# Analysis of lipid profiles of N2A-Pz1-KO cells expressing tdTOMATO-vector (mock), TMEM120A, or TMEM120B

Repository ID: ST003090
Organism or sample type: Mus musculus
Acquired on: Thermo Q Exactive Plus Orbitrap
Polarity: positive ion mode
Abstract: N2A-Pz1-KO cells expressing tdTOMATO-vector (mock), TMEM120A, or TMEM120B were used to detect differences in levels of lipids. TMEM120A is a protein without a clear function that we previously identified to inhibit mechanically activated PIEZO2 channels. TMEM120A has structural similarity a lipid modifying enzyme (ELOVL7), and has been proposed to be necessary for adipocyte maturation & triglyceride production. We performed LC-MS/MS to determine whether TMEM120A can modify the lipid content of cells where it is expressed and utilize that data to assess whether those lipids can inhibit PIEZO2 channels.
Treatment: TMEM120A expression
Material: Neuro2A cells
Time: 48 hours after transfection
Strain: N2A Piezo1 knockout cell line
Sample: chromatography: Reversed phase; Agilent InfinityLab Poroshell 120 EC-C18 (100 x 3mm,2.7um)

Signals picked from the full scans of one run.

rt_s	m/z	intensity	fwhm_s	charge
802	750.5642	2.9e5	10	-
802	828.5498	2.8e5	11	1
802	814.5906	2.3e5	12	-
802	829.5768	1.6e5	12	-
802	768.0439	1.4e5	8	-
803	780.6091	5.8e5	12	1
803	425.4458	3.3e5	12	-
803	737.5673	2.7e5	9	-
803	862.5548	1.9e5	15	-
803	896.6203	1.8e5	18	-
803	860.6920	1.8e5	14	-
803	526.5662	1.1e5	7	-
803	759.2344	9.0e4	5	-
803	444.4191	7.5e4	6	-
803	653.9985	7.4e4	11	-
803	804.5502	7.4e5	12	-
803	385.3457	5.1e5	13	1
803	695.5411	5.0e5	13	1
803	704.5584	5.0e5	13	-
803	934.6368	4.1e5	9	-
803	785.5763	3.1e5	4	-
803	591.5702	1.9e5	15	-
803	537.1649	1.8e5	9	-
804	840.5377	2.9e5	19	1
804	764.6153	2.9e5	10	-
804	751.5680	2.1e5	11	-
804	657.5806	1.9e5	17	1
804	867.6298	1.5e5	6	-
804	461.3981	1.7e5	9	-
804	368.3879	1.6e5	13	-
804	621.9729	1.5e5	18	-
804	735.4608	1.5e5	11	-
804	885.6023	1.5e5	7	-
804	512.5508	1.0e5	10	-
805	805.5768	3.2e5	20	-
805	843.6283	3.0e5	10	-
805	845.6726	2.7e5	10	1
805	752.5213	1.4e5	13	-
805	818.5474	1.0e5	4	-
805	536.1647	6.0e5	9	-
805	805.5548	3.7e5	11	-
805	770.0606	3.0e5	11	-
805	852.6032	2.6e5	12	-
805	935.6398	2.5e5	14	-
805	833.6371	2.4e5	19	1
805	632.9198	2.4e5	8	2
805	566.9118	1.0e5	10	-
806	777.3271	2.4e5	13	-
806	712.4878	1.9e5	12	1
806	840.6086	1.7e5	16	-
806	854.5663	1.7e5	10	-
806	820.5850	1.3e5	7	-
806	537.8782	9.6e4	3	-
806	592.5736	9.3e4	8	-
806	731.9241	9.0e4	4	-
806	884.5989	2.2e5	13	-
806	383.3301	1.5e5	17	-
806	558.4849	1.2e5	12	-
806	757.9034	7.4e4	3	-
807	579.5339	5.5e5	16	1
807	752.5423	4.3e5	9	-
807	848.5990	2.7e5	13	1
807	770.2242	2.1e5	12	-
807	756.2568	2.0e5	6	-
807	687.5576	1.8e5	8	-
807	826.5577	1.2e5	5	-
807	972.7332	1.1e5	7	-
807	563.5393	8.7e4	4	-
807	616.5138	2.6e5	9	1
807	798.5624	1.7e5	20	-
807	727.9580	1.4e5	5	-
807	738.5702	1.4e5	7	-
807	538.1616	1.4e5	14	-
807	770.5082	1.3e5	3	-
807	815.5949	1.2e5	5	-
807	751.6005	1.2e5	6	-
807	344.1566	7.9e4	5	-
807	465.3918	7.8e4	7	-
808	842.6251	6.6e5	9	-
808	460.4353	3.8e5	10	-
808	824.5783	2.4e5	7	-
808	816.6214	2.2e5	4	-
808	786.5029	1.8e5	7	-
808	847.6237	1.6e5	11	-
808	788.3308	1.6e5	8	-
808	519.4958	1.4e5	13	-
808	574.5036	1.3e5	7	-
808	360.3229	1.2e5	11	-
808	658.5842	1.1e5	3	-
808	881.5930	1.1e5	8	-
808	816.5371	6.5e5	19	1
808	794.2609	2.6e5	7	-
808	859.6520	2.4e5	15	1
808	705.5606	2.0e5	17	-
808	866.6257	1.8e5	13	-
808	743.6045	1.1e5	4	-
808	458.4197	1.1e5	4	-
808	822.5644	9.6e4	7	-
808	890.6548	9.6e4	6	-
809	770.5680	7.2e5	23	-
809	524.5031	6.1e5	10	-
809	860.6000	5.3e5	24	1
809	749.5773	4.6e5	10	1
809	842.5532	2.6e5	16	1
809	859.6881	2.6e5	12	-
809	767.0805	2.1e5	6	-
809	765.6188	1.8e5	8	-
809	371.2039	1.2e5	13	-
809	769.5558	4.6e5	11	-
809	730.5742	4.0e5	9	-
809	420.3183	3.0e5	7	-
809	801.5818	2.7e5	10	-
809	337.3069	2.6e5	8	1
809	677.5106	1.6e5	13	-
809	528.4616	1.5e5	7	-
809	472.4354	7.7e4	3	-
810	858.5828	6.0e5	25	1
810	743.5764	5.3e5	9	1
810	762.5028	5.2e5	4	-
810	633.5812	4.6e5	10	-
810	877.6147	1.9e5	12	1
810	912.6425	1.1e5	7	-
810	804.3547	1.0e5	3	-
810	830.5659	6.7e5	11	1
810	586.4375	4.8e5	10	-
810	864.6219	4.0e5	13	-
810	443.4089	2.6e5	8	-
810	811.2881	2.6e5	10	-
810	804.6094	2.5e5	7	1
810	607.5657	1.5e5	10	-
810	673.5423	1.4e5	9	-
810	859.6038	1.4e5	9	-
810	454.4612	1.2e5	9	-
810	831.5901	8.4e4	5	-
811	767.5764	5.5e5	12	-
811	695.5672	4.9e5	11	-
811	868.6411	3.4e5	12	-
811	703.5264	2.8e5	14	-
811	662.3136	2.3e5	6	-
811	763.5582	1.6e5	3	-
811	915.5915	1.4e5	5	-
811	889.4518	1.4e5	6	-
811	825.5820	1.3e5	12	-
811	650.0044	1.3e5	6	-
811	478.3884	1.0e5	7	-
811	429.3719	1.0e5	9	-
811	653.9987	1.0e5	7	-
811	688.5611	8.3e4	6	-
811	800.5789	5.2e5	10	-
811	811.5911	5.2e5	8	-
811	806.6251	4.5e5	9	-
811	725.5302	3.7e5	9	-
811	725.5087	2.1e5	9	-
811	763.5064	1.6e5	11	-
811	720.3649	1.5e5	6	-
811	409.2366	1.1e5	5	-
811	432.8846	8.2e4	4	-
812	763.3110	6.6e5	8	1
812	682.2891	5.7e5	8	1
812	626.4407	3.9e5	8	1
812	432.3313	3.2e5	19	-
812	634.5841	2.6e5	9	-
812	587.4409	2.2e5	9	-
812	812.5193	1.9e5	8	-
812	658.5243	1.8e5	6	-
812	802.5943	1.7e5	18	-
812	696.5188	1.6e5	5	-
812	780.2664	1.5e5	10	-
812	486.4510	1.4e5	7	-
812	854.7317	1.2e5	7	-
812	537.8779	8.0e4	5	-
812	678.3372	5.4e5	8	-
812	712.5690	3.4e5	10	-
812	525.5064	2.6e5	10	-
812	583.4754	1.5e5	7	-
812	461.3660	1.4e5	13	-
812	1022.7618	1.3e5	9	-
813	632.5087	3.7e5	9	1
813	780.5892	1.7e5	7	-
813	756.5887	1.2e5	3	-
813	795.0684	1.1e5	5	-
813	710.5594	9.1e4	4	-
813	768.2661	2.5e5	7	-
813	650.5110	2.5e5	10	-
813	807.6293	2.2e5	12	-
813	506.4925	1.6e5	11	-
813	877.3202	1.3e5	4	-
813	838.6502	1.1e5	4	-
813	500.3703	1.0e5	7	-
813	399.3460	9.5e4	4	-
814	309.3145	7.3e5	7	-
814	788.5184	5.6e5	8	1
814	843.5921	4.3e5	12	-
814	911.6400	4.0e5	7	-
814	846.6200	2.7e5	9	-
814	896.6565	2.5e5	11	-
814	591.9463	1.7e5	16	-
814	865.6242	1.5e5	4	-
814	424.4504	1.4e5	8	-
814	847.6514	1.3e5	7	-
814	798.5897	9.9e4	4	-
814	747.2884	5.4e5	7	-
814	778.5576	2.3e5	9	-
814	858.6000	2.0e5	11	-
814	886.6152	1.4e5	10	-
814	701.5299	1.1e5	3	-
814	966.6618	1.1e5	8	-
814	813.5227	1.0e5	7	-
815	724.5264	6.7e5	9	-
815	704.5205	4.9e5	9	-
815	844.6408	4.5e5	10	1
815	746.0610	3.0e5	5	-
815	869.6445	2.4e5	10	-
815	850.6154	2.0e5	9	-
815	372.3182	1.5e5	12	-
815	821.5876	1.3e5	6	-
815	755.0806	1.2e5	4	-
815	803.5978	1.0e5	7	-
816	892.3200	6.4e5	6	1
816	796.5820	5.5e5	10	1
816	582.4720	4.3e5	7	-
816	826.5942	3.2e5	11	1
816	659.5965	2.0e5	8	-
816	821.6725	1.9e5	7	1
816	363.3226	1.4e5	8	-
816	566.9118	1.4e5	7	-
816	449.3294	1.1e5	5	-
816	353.1740	9.5e4	13	-
816	758.0610	1.9e5	6	-
816	813.6079	1.6e5	3	-
816	897.6603	1.2e5	4	-
816	380.2789	1.1e5	11	-
817	722.5859	2.0e5	8	-
817	700.5269	1.9e5	8	-
817	919.6252	1.4e5	5	-
817	788.5956	1.4e5	11	-
818	795.5558	5.1e5	13	1
818	936.6520	3.4e5	8	-
818	729.6064	1.3e5	6	-
818	621.9731	1.1e5	9	-
818	759.0705	5.6e5	6	-
818	633.4256	4.1e5	6	-
818	663.5308	1.1e5	6	-
819	707.5776	6.0e5	10	-
819	751.0728	2.7e5	5	-
819	1162.8559	2.3e5	4	-
819	693.5257	2.8e5	7	-
819	802.5582	2.4e5	4	-
819	761.2575	1.9e5	5	-
820	728.6025	3.6e5	11	-
820	633.9276	2.6e5	3	-
820	784.0743	1.6e5	4	-
820	818.5516	1.6e5	8	-
820	845.6083	6.4e5	10	-
820	823.6043	1.6e5	3	-
821	1138.8577	3.7e5	4	-
821	560.5004	3.5e5	13	-
821	692.5226	7.4e5	6	-
821	730.5369	5.5e5	10	1
821	773.0792	5.1e5	7	-
821	798.5397	3.3e5	9	-
821	875.3046	3.3e5	5	-
821	360.1798	1.2e5	3	-
822	1151.3622	4.5e5	6	2
822	759.9164	3.4e5	6	1
822	1194.8160	7.6e5	11	1
822	561.5038	2.8e5	5	-
822	625.6232	2.7e5	7	-
822	819.6075	2.6e5	7	-
823	1164.3720	3.2e5	5	-
823	664.5269	2.0e5	7	-
823	366.2630	1.6e5	4	-
823	835.6876	3.7e5	6	1
823	759.6283	3.5e5	3	-
823	760.8140	2.4e5	7	-
824	818.6050	5.7e5	10	-
824	613.1807	2.8e5	6	-
824	639.6391	2.6e5	13	-
824	762.2541	1.7e5	6	-
825	760.9724	2.6e5	7	-
825	760.8661	2.4e5	9	-
825	495.4399	2.3e5	11	-
825	760.0740	2.0e5	8	-
825	824.6263	3.9e5	13	-
825	343.1533	3.3e5	24	-
825	1164.8721	2.7e5	10	-
825	640.6420	2.1e5	7	-
825	463.3451	2.0e5	11	-
825	380.2787	1.9e5	15	-
825	492.4041	1.5e5	4	-
826	362.2247	3.9e5	21	-
826	779.5971	2.9e5	5	-
826	818.3404	2.1e5	6	-
826	577.4917	1.7e5	4	-
827	785.0829	6.1e5	8	-
827	801.3256	4.1e5	10	-
827	813.6081	3.2e5	7	-
827	756.5891	1.8e5	7	-
827	745.6211	5.3e5	10	1
827	848.6637	3.0e5	14	-
827	759.9183	2.1e5	7	-
828	873.7039	6.2e5	12	-
828	360.1798	2.5e5	16	-
828	806.3605	5.4e5	12	-
828	778.5933	4.3e5	11	-
828	776.5571	4.1e5	12	-
829	798.0922	2.8e5	8	-
829	785.2909	2.6e5	7	-
829	816.5736	2.5e5	5	-
830	860.6153	4.6e5	10	1
830	690.5416	3.6e5	17	-
830	820.3341	3.3e5	7	-
830	304.2476	1.7e5	4	-
830	448.3262	5.5e5	19	-
830	949.2825	4.6e5	7	-
830	564.5344	3.6e5	10	-
830	759.6329	2.7e5	7	-
830	591.9462	1.7e5	9	-
830	388.3415	1.6e5	13	-
831	874.7067	4.8e5	11	-
831	799.2597	3.4e5	18	-
831	821.7096	3.4e5	9	1
831	933.2594	3.3e5	13	-
831	791.3423	3.3e5	9	-
831	764.3135	3.1e5	10	-
831	533.8837	2.8e5	3	-
831	478.3882	2.7e5	7	-
831	760.9667	1.9e5	6	-
831	569.5609	1.8e5	7	-
831	849.6392	2.6e5	10	-
831	760.0740	1.3e5	4	-
832	797.5890	4.7e5	9	-
832	808.6416	4.0e5	14	-
832	754.5662	3.3e5	10	-
832	839.6252	2.5e5	5	-
832	865.6342	5.6e5	15	-
832	782.6042	3.3e5	6	-
832	870.6196	2.8e5	7	-
833	875.7185	1.7e5	5	-
833	790.6300	3.3e5	8	-
833	780.5736	2.8e5	14	-
833	765.6320	1.9e5	6	-
834	743.5746	6.0e5	13	-
834	371.3149	5.4e5	23	-
834	848.6359	5.1e5	5	-
834	804.6103	2.8e5	12	-
834	538.5383	2.4e5	10	-
834	890.6464	3.7e5	18	1
834	786.3156	3.3e5	11	-
834	403.2320	1.9e5	19	-
834	818.3416	1.8e5	4	-
835	818.5688	2.9e5	7	-
835	432.3314	2.8e5	10	-
835	754.5363	1.9e5	10	-
835	814.5334	2.7e5	6	-
836	847.7253	7.6e5	9	-
836	447.3462	4.2e5	17	-
836	791.5376	3.5e5	10	-
836	869.6719	2.3e5	9	-
836	765.0872	3.0e5	6	-
836	834.6558	2.3e5	16	-
836	544.4930	1.6e5	5	-
837	678.5421	6.8e5	9	-
837	724.6011	2.2e5	9	-
837	309.2264	2.2e5	24	-
837	848.7282	5.6e5	6	-
837	379.2513	2.6e5	4	-
837	778.0956	2.2e5	5	-
838	537.5347	7.1e5	11	-
838	815.6243	4.8e5	8	-
838	661.5435	3.7e5	14	-
838	777.6085	3.5e5	6	-
838	824.6141	3.4e5	10	-
838	392.2869	3.3e5	9	-
838	802.6216	7.6e5	11	-
838	462.3418	6.1e5	10	-
838	547.5167	5.8e5	4	-
838	833.7088	4.3e5	9	1
838	730.5643	3.0e5	7	-
838	906.3552	2.6e5	6	-
838	655.4749	2.2e5	4	-
838	819.5718	1.9e5	7	-
838	866.6374	1.7e5	10	-
838	766.6110	1.5e5	5	-
839	612.6394	6.7e5	6	-
839	618.5659	4.8e5	19	-
839	452.4820	3.7e5	6	-
839	774.3151	1.7e5	6	-
839	660.5401	6.9e5	7	-
839	809.6494	2.4e5	9	-
839	804.6571	2.2e5	6	-
839	797.5790	1.8e5	5	-
840	863.3039	6.4e5	8	-
840	582.5085	5.5e5	8	1
840	880.3301	3.4e5	11	-
840	687.2003	3.3e5	6	-
840	922.3579	3.2e5	4	-
840	819.5920	2.3e5	4	-
840	797.6513	2.0e5	5	-
840	849.7040	1.6e5	4	-
